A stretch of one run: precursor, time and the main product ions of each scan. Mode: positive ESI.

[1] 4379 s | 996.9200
               m/z  RelativeIntensity
-------------------------------------
          979.8293               9999
          669.6343                909
          648.8416                851
          715.7385                577
          649.7896                555
          627.6242                546
          911.7721                457
          629.4641                435
          677.8481                401
          628.6664                375
          710.7946                343
          712.7115                322
          978.3389                302

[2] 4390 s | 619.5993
               m/z  RelativeIntensity
-------------------------------------
          363.3562               9999
          391.4153               4267
          373.3726               2800
          619.6080               1560
          364.2066                962
          233.2169                937
          247.3047                890
          163.1420                846
          261.3274                782
          219.2179                741
          177.1237                739
          307.2901                719
          179.2109                698
          165.1663                627

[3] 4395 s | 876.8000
               m/z  RelativeIntensity
-------------------------------------
          577.5554               9999
          603.5719               4746
          859.7757               1434
          605.5941                675
          575.5152                602
          620.6447                597

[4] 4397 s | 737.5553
               m/z  RelativeIntensity
-------------------------------------
          663.5586               9999
          263.3008               8983
          719.7004               6407
          265.3015               2246
          475.2214               1947
          184.1264               1777
          319.3305               1777
          313.3421               1770
          702.0060               1592
          664.6251               1475
          283.2191               1298
          613.5356               1136
          601.6764               1119
          677.6768               1101

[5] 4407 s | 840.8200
               m/z  RelativeIntensity
-------------------------------------
          655.5864               9999
          567.5680               7001
          566.5794               4008
          781.6755               2242
          823.7676               1731
          782.7498               1503
          656.6158               1252
          236.0713               1224
          565.7396               1180
          505.1443               1177
          184.0716               1030
          822.8426               1020
          805.8400                865
          660.7827                826

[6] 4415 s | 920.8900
               m/z  RelativeIntensity
-------------------------------------
          784.7572               9999
          903.8053               6717
          647.8174               4774
          649.9777               3367
          675.7264               3247
          819.4225               3231
          621.4415               3006
          605.5568               2927
          902.8646               2871
          593.5425               2709
          283.0727               2581
          835.8764               2479
          637.6302               2326
          633.5679               2188

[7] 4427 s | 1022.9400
               m/z  RelativeIntensity
-------------------------------------
         1005.9473               9999
          675.7096               3442
          676.7343               2119
          692.7962               1557
         1005.0731                898
          665.7746                863
          938.0263                817
          677.7670                759
          654.6734                759
          721.7143                489
          664.6311                420
          741.6026                341
          311.2800                321
         1004.2820                303

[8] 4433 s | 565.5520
               m/z  RelativeIntensity
-------------------------------------
          253.2257               9999
          281.3300               9503
          547.5186               6992
          548.5049               5524
          239.2474               4645
          291.3463               3340
          169.1501               3329
          155.1969               3310
          123.1395               2957
          297.2757               2737
          127.1282               2624
          341.3637               2503
          509.1962               2503
          183.1287               2392

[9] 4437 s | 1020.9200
               m/z  RelativeIntensity
-------------------------------------
          675.8347               9999
          663.7277               7548
         1004.0373               3488
          738.7169               1736
          710.7855               1070
          719.9401               1001
         1003.0344                967
          985.8828                963
          739.7267                962
          935.7644                959
          737.7806                884
          626.5944                779
          233.0943                702
          651.5911                699

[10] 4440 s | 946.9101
               m/z  RelativeIntensity
-------------------------------------
          946.9030               9999
          627.6749               3230
          929.7872               3152
          664.5752               3000
          673.5193               2495
          810.7343               1971
          662.6738               1786
          928.7318               1675
          647.8091               1644
          689.8125               1579
          690.7254               1217
          591.7419               1200
          661.6510               1199
          633.6798               1172

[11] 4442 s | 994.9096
               m/z  RelativeIntensity
-------------------------------------
          994.9194               9999
          649.7849               5200
          977.9232               4306
          712.7482               2130
          626.6602               1317
          909.7280                760
          711.6407                659
          709.7792                573
          710.7538                540
          738.7653                527
          737.7234                520
          625.5519                484
          721.8056                460
          714.7537                412

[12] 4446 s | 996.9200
               m/z  RelativeIntensity
-------------------------------------
          980.0649               9999
          911.7773               6018
          651.8101               3439
          650.7982               2958
          979.4573               2453
          980.7483               2276
          735.5735               1930
          723.7757               1782
          904.3451               1522
          978.4999               1506
          653.5750               1307
          647.6526               1195
          606.6553               1164
          621.6253               1111

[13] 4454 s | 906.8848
               m/z  RelativeIntensity
-------------------------------------
          605.5818               9999
          607.6283               5278
          633.6176               3925
          889.8792               2885
          647.6639               2805
          606.6503               1991
          577.5888               1326
          579.6096               1181
          604.6624               1161
          283.1268                774
          578.6191                686
          625.5345                581
          286.9221                495
          649.5865                436

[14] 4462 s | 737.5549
               m/z  RelativeIntensity
-------------------------------------
          263.2548               9999
          663.5552               5444
          475.3408               3288
          301.2332               3022
          425.4504               2641
          601.5999               1933
          613.5897               1767
          720.4176               1752
          719.3948               1638
          591.7307               1549
          677.5472               1545
          519.2592               1478
          369.3881               1312
          466.3793               1119

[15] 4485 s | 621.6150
               m/z  RelativeIntensity
-------------------------------------
          309.3206               9999
          347.4203               9066
          365.4321               8676
          297.3095               5981
          169.1356               4423
          211.2425               4194
          253.2783               4123
          155.1722               4065
          183.1759               4052
          281.2585               3823
          225.1759               3645
          141.1109               3447
          603.5845               3059
          604.6127               2680

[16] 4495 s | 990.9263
               m/z  RelativeIntensity
-------------------------------------
          691.6857               9999
          717.7147               8022
          577.5464               7568
          689.6818               6718
          605.5941               6625
          663.6754               1706
          973.9581               1197
          579.5545                874
          607.5712                380
          661.6553                313

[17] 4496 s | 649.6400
               m/z  RelativeIntensity
-------------------------------------
          631.5578               9999
          392.4188               8369
          393.3601               6488
          374.3881               5291
          375.4194               3299
          593.3700               2915
          632.4385               2805
          169.2103               2437
          297.2101               2325
          391.4276               2057
          309.3074               1968
          619.8240               1823
          281.2986               1704
          337.4052               1626

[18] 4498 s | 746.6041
               m/z  RelativeIntensity
-------------------------------------
          184.0342               9999
          605.5853               8285
          703.5837               1350
          184.9507                424

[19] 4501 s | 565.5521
               m/z  RelativeIntensity
-------------------------------------
          309.2936               9999
          253.3047               4785
          291.2807               2479
          547.5925               2319
          548.4069               2241
          183.2316               1992
          155.1505               1877
          169.1354               1846
          297.3476               1557
          127.1495               1338
          341.3805               1017
          327.2975                800
          141.1333                742
          557.5208                688

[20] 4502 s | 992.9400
               m/z  RelativeIntensity
-------------------------------------
          691.7133               9999
          693.7272               8412
          692.7239               6869
          690.6960               5864
          607.6152               5620
          719.7230               5517
          606.6020               5268
          579.5701               3877
          718.7174               3784
          578.5762               3776
          975.9154               2878
          605.6218               2114
          577.6678               1763
          689.7123               1428

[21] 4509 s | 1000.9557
               m/z  RelativeIntensity
-------------------------------------
         1000.9484               9999
          984.0074               8212
          701.6222               3564
          719.8967               2120
          632.5319               2104
          689.8594               1806
          688.8311               1627
          672.1522               1454
          519.6137               1384
          547.2794               1323
          699.7633               1249
          603.8621               1248
          982.6716               1241
          606.5406               1178

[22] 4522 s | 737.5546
               m/z  RelativeIntensity
-------------------------------------
          263.2713               9999
          663.5475               6313
          719.6923               5485
          475.3417               2268
          607.4108               1856
          601.6815               1609
          720.5757               1589
          591.7097               1549
          451.4380               1307
          677.2757               1268
          184.0209               1218
          583.6370               1131
          474.0627               1064
          319.2826                990

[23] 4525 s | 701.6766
               m/z  RelativeIntensity
-------------------------------------
          419.4590               9999
          391.4756               7504
          401.4536               6074
          373.3937               3974
          684.5950               2478
          307.3179               1756
          184.1064               1549
          683.7598               1307
          364.3615               1094
          338.3382                901
          233.2249                894
          289.2999                831
          205.2092                788
          335.3694                727

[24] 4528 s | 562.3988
               m/z  RelativeIntensity
-------------------------------------
          544.4636               9999
          545.6317               2494
          526.6111               1867
          527.4328               1799
          279.2861               1772
          516.7263               1658
          506.3802               1650
          364.3035               1643
          227.2122               1366
          308.2743               1276
          518.5594               1179
          539.4271               1163
          434.4517               1014
          356.0407                924

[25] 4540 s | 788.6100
               m/z  RelativeIntensity
-------------------------------------
          184.0175               9999
          603.5571               2247
          184.9314                696
          745.5468                347
          647.5947                335

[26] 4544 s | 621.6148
               m/z  RelativeIntensity
-------------------------------------
          365.3463               9999
          309.2849               8998
          347.3661               8573
          239.2435               7441
          297.3183               6747
          183.2220               5297
          211.1622               5117
          197.2320               4580
          225.2837               3803
          155.0986               3322
          141.1524               2717
          603.4620               2593
          604.4771               2290
          127.1470               1373

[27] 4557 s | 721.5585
               m/z  RelativeIntensity
-------------------------------------
          184.0260               9999
          606.3915               6157
          661.4797               5068
          704.5534               3925
          595.4532               3921
          597.5547               2705
          185.1420               2481
          703.6068               2054
          712.4896                884
          580.4283                813
          592.4324                695
          437.3734                655
          343.1351                437
          266.2437                401

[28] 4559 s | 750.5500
               m/z  RelativeIntensity
-------------------------------------
          364.2461               9999
          390.2720               5668
          387.2755               4997
          732.5997               3811
          392.2754               2951
          361.3420               1706
          609.6118               1649
          359.2850               1138
          707.6482                947
          365.2664                855
          366.3304                521
          184.1643                482
          266.1883                420
          592.0129                364

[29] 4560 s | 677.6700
               m/z  RelativeIntensity
-------------------------------------
          660.6033               9999
          393.4759               7245
          659.7754               5292
          621.3965               4876
          375.4138               4587
          374.3913               3762
          184.0898               3150
          617.4885               3097
          309.3627               2407
          373.3986               2303
          239.1918               2187
          622.0921               1524
          565.5527               1477
          421.4897               1423

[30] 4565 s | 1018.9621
               m/z  RelativeIntensity
-------------------------------------
          717.7173               9999
          605.5676               8686
          719.7079               6122
          633.6387               3110
          689.7537               2121
          745.8306               1664
          691.6765               1484
         1002.0663               1072
          663.6945                861
          661.7191                688
          577.6337                456
          635.7492                368
          720.3953                325
          718.7191                319

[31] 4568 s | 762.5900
               m/z  RelativeIntensity
-------------------------------------
          184.0092               9999
          185.0017               2783
          577.6365               2292
          186.0370                730
          621.7794                526
          378.2973                486
          744.5055                456
          745.5798                343
          719.5851                316

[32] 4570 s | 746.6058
               m/z  RelativeIntensity
-------------------------------------
          184.0040               9999
          605.5839               8686
          703.5071               1222
          729.6029                335

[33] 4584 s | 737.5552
               m/z  RelativeIntensity
-------------------------------------
          263.2806               9999
          663.5375               6487
          475.3954               3708
          601.5692               3585
          719.7453               3583
          613.6380               2934
          184.0434               2085
          520.4990               1964
          720.6735               1847
          321.1436               1696
          677.5643               1610
          729.3101               1485
          664.5134               1245
          319.3124               1142

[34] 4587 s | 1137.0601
               m/z  RelativeIntensity
-------------------------------------
          863.8627               9999
          862.8629               5800
          835.9096               3208
          834.8281               2668
          861.9108                978
          833.9040                526

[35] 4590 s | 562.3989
               m/z  RelativeIntensity
-------------------------------------
          544.6041               9999
          545.4219               3620
          534.8111               3269
          532.8667               1839
          427.2864               1754
          295.2654               1753
          527.4359               1625
          280.3012               1597
          341.2390               1369
          365.1762               1177
          330.3677               1141
          385.4583               1103
          380.4370                948
          250.1869                917

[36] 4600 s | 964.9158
               m/z  RelativeIntensity
-------------------------------------
          663.7073               9999
          579.5569               9032
          691.6842               4997
          551.5429                319

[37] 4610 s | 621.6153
               m/z  RelativeIntensity
-------------------------------------
          309.3529               9999
          281.3294               5557
          197.1252               5282
          521.6157               3807
          603.4952               3722
          169.2117               3677
          141.0405               3555
          604.4445               3305
          155.1308               3265
          183.1985               3094
          565.4496               2966
          365.3386               2637
          605.4468               2395
          613.0435               2018

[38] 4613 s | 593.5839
               m/z  RelativeIntensity
-------------------------------------
          585.1507               9999
          309.3194               4431
          337.3103               1780
          575.6138               1632
          541.4231               1371
          459.2137               1355
          197.2245               1051
          576.4395               1047
          281.3466                986
          310.3714                922
          327.3531                896
          577.3841                877
          313.2017                774
          225.2735                740

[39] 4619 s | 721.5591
               m/z  RelativeIntensity
-------------------------------------
          184.0470               9999
          595.4329               6908
          704.5927               6459
          606.5057               5517
          661.5922               3996
          185.0323               3225
          580.6233               1997
          703.5429                975
          605.5803                947
          597.6107                779
          594.7699                761
          705.5418                685
          537.2781                616
          679.5579                597

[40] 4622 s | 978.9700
               m/z  RelativeIntensity
-------------------------------------
          677.8320               9999
          579.5292               7543
          565.6454               5351
          705.8222               4868
          691.8163               3689
          719.7710               1653
          961.0738               1633
          893.7966               1531
          961.9412               1329
          659.5439               1171
          578.6413                914
          964.4222                865
          894.6665                851
          842.7164                848

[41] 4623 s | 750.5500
               m/z  RelativeIntensity
-------------------------------------
          364.2564               9999
          390.2551               6782
          387.3378               4787
          392.3062               4431
          732.5487               3581
          365.3412               1438
          361.2039               1108
          359.3553               1020
          707.6703                781
          609.6246                567
          386.2774                552
          184.1102                546
          366.1922                501
          733.4160                379

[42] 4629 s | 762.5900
               m/z  RelativeIntensity
-------------------------------------
          184.0274               9999
          185.1146               2416
          577.5915               1719
          186.0046               1027
          744.6431                360
          621.7056                341

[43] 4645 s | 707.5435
               m/z  RelativeIntensity
-------------------------------------
          184.0278               9999
          185.0416               1038
          592.2811                776
          581.4269                666
          561.5945                606
          689.6349                440
          606.4788                421
          186.1878                365
          601.8292                343
          582.6880                339

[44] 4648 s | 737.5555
               m/z  RelativeIntensity
-------------------------------------
          263.3157               9999
          663.5712               9750
          719.7319               5302
          475.3556               4089
          601.5842               2016
          184.0778               1787
          720.6033               1650
          611.4765               1254
          211.0082               1124
          455.5278                998
          709.5543                986
          708.0248                976
          639.7761                927
          519.3932                923

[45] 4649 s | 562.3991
               m/z  RelativeIntensity
-------------------------------------
          544.4634               9999
          545.3663               5273
          526.6913               1322
          325.2363               1160
          326.3153               1004
          279.2979                958
          213.1627                898
          280.2342                856
          237.2018                813
          309.2637                790
          489.9049                763
          553.8238                749
          504.9046                729
          143.0822                723

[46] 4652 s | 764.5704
               m/z  RelativeIntensity
-------------------------------------
          623.5137               9999
          493.4824               2759
          746.8290               2265
          521.5299               1848
          184.0253               1728
          705.6025               1396
          579.6443               1271
          507.4627                958
          704.5710                678
          280.2735                665
          663.6336                657
          746.0444                638
          721.8932                620
          387.4498                546

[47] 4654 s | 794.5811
               m/z  RelativeIntensity
-------------------------------------
          653.5543               9999
          184.0075               6171
          523.4811               5932
          735.6263               3032
          549.5698               2780
          521.4752               2457
          495.5538               1418
          459.2545                964
          551.6534                877
          457.2972                839
          537.5986                740
          777.7113                643
          614.6158                616
          535.5538                587

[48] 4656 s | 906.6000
               m/z  RelativeIntensity
-------------------------------------
          605.6845               9999
          821.6947               6782
          607.6374               5991
          579.5423               3305
          889.7843               3283
          606.6055               3091
          646.6420               2296
          604.5670               2146
          633.5696               2115
          672.6793               1662
          847.7333               1506
          577.7130               1412
          551.5492               1189
          770.5165               1184

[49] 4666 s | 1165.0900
               m/z  RelativeIntensity
-------------------------------------
          891.8810               9999
          863.8670               8852
          862.8658               5473
          890.8862               4699
          861.9719               1349
          889.8665                841

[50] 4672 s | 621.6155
               m/z  RelativeIntensity
-------------------------------------
          365.4444               9999
          603.5287               4457
          604.5626               3753
          347.3149               2913
          225.2329               2894
          565.4119               2582
          211.1692               2429
          563.5426               2400
          577.6017               2302
          155.0697               2223
          605.4351               2209
          257.1975               2057
          295.1767               1828
          395.3496               1754

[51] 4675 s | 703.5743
               m/z  RelativeIntensity
-------------------------------------
          184.0209               9999
          685.6589               2087
          365.3118               1821
          364.2809               1428
          184.9309                533
          339.3403                384
          340.3167                379
          695.2751                363

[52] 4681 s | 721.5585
               m/z  RelativeIntensity
-------------------------------------
          184.0320               9999
          595.4979               6679
          606.4462               5346
          661.5776               2903
          597.5385               2544
          704.5107               2037
          185.0130               1727
          703.4634               1236
          596.3405                849
          469.3230                660
          186.2032                620
          580.6036                522
          581.6818                416
          579.7919                391

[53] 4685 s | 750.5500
               m/z  RelativeIntensity
-------------------------------------
          364.2427               9999
          390.2603               8241
          387.2679               4780
          392.3076               3613
          732.5646               3418
          361.2245               2278
          359.2421               1534
          609.5845               1330
          707.5867               1205
          626.5945                774
          733.5893                582
          184.0108                483
          365.3341                470
          510.2961                394

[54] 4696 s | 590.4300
               m/z  RelativeIntensity
-------------------------------------
          573.3886               9999
          530.3116                655

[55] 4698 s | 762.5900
               m/z  RelativeIntensity
-------------------------------------
          184.0188               9999
          184.9787               2636
          577.6783               2201
          744.5989                746
          186.0372                671
          719.5320                665
          378.4219                455

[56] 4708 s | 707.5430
               m/z  RelativeIntensity
-------------------------------------
          184.0400               9999
          185.2365               2242
          689.6409               1676
          581.4316               1257
          592.4608               1024
          583.7138                942
          690.5259                895
          647.3127                676
          663.4267                641
          433.1746                509
          582.8281                452
          653.3015                425
          699.8494                366

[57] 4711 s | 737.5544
               m/z  RelativeIntensity
-------------------------------------
          263.3018               9999
          663.6171               7104
          613.5397               5578
          475.3609               4671
          719.4962               2681
          519.3972               2481
          601.6106               2361
          720.7134               1969
          677.0142               1951
          625.6572               1733
          664.5966               1604
          184.1529               1522
          597.6471               1419
          584.6725               1320

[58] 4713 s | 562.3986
               m/z  RelativeIntensity
-------------------------------------
          545.4447               9999
          544.4250               8764
          280.2920               4663
          256.3060               2589
          316.2087               2478
          478.2884               2021
          177.1375               1726
          337.2877               1683
          502.3251               1471
          546.1276               1470
          462.4147               1322
          416.3255               1258
          503.2290               1249
          406.3629               1165

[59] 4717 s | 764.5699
               m/z  RelativeIntensity
-------------------------------------
          623.6359               9999
          184.0718               2229
          378.2911               2136
          746.7242               1867
          705.6399               1532
          521.5305               1210
          493.5304               1069
          747.5986               1023
          186.1263                871
          704.3668                754
          663.4774                708
          666.7111                629
          507.3895                547
          656.9629                503

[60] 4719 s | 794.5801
               m/z  RelativeIntensity
-------------------------------------
          653.7197               9999
          523.5472               8686
          184.0556               7065
          735.5823               4668
          521.5327               3613
          549.6229               2722
          495.5527               1594
          509.5676               1534
          457.3615               1451
          777.6698               1444
          535.5585               1409
          459.3176               1368
          551.6453               1216
          614.7208                903

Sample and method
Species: Homo sapiens
MS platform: LTQ Orbitrap Velos
Preparation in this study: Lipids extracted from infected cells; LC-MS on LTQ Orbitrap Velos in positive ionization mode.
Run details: strain: 2B4; time: 36 h post-infection; method: lipidomics, positive ionization, LTQ Orbitrap Velos; treatment: icSARS-CoV infection; material: cells; dose: MOI 5
Dataset: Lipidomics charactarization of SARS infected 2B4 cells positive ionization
